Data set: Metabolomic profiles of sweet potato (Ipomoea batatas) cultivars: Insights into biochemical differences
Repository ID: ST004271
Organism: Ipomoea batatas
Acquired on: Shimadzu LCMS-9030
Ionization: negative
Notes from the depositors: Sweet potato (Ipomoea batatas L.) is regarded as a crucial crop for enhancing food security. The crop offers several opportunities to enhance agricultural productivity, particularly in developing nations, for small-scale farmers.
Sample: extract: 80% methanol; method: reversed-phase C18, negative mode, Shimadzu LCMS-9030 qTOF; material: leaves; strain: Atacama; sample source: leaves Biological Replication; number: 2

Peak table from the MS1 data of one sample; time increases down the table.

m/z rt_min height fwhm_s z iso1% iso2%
425.4346 4.41 1.0e3 6 - - -
891.0526 4.41 2.0e3 5 - - -
197.8078 4.41 1.8e3 6 - - -
423.7316 4.41 1.6e3 2 - - -
541.2658 4.41 1.3e3 13 - - -
469.2291 4.41 1.3e3 7 - - -
499.2203 4.41 1.2e3 5 - - -
527.0038 4.41 1.2e3 9 - - -
424.4145 4.41 1.5e3 6 - - -
195.8111 4.41 1.5e3 6 - - -
424.5673 4.41 1.3e3 5 - - -
424.8262 4.41 1.2e3 6 - - -
425.3795 4.41 1.1e3 6 2 42 -
344.0171 4.42 1.9e3 4 - - -
542.9967 4.42 1.7e3 9 - - -
424.6294 4.42 1.3e3 4 - - -
424.5997 4.42 1.2e3 7 - - -
423.9544 4.42 1.1e3 5 - - -
162.8390 4.42 1.3e3 7 - - -
257.8195 4.42 1.0e3 9 - - -
424.7599 4.42 1.0e3 6 - - -
492.0305 4.42 3.9e3 8 - - -
423.9766 4.42 1.5e3 4 - - -
383.1178 4.42 1.3e3 5 - - -
961.1509 4.42 1.2e3 10 - - -
579.2826 4.43 2.7e3 8 - - -
209.0949 4.43 2.0e3 6 - - -
423.7790 4.43 1.2e3 1 - - -
553.9833 4.43 1.2e3 7 - - -
567.9630 4.43 1.2e3 6 - - -
341.0674 4.43 1.1e3 6 - - -
328.9927 4.43 1.0e3 1 - - -
513.0095 4.43 2.7e3 10 1 38 -
480.9989 4.43 2.0e3 8 - - -
757.2745 4.43 1.9e3 5 1 46 -
424.3412 4.43 1.4e3 7 - - -
199.8051 4.43 1.2e3 5 - - -
503.0992 4.44 1.1e3 5 - - -
424.4873 4.44 1.7e3 6 2 55 -
713.2850 4.44 1.1e3 8 - - -
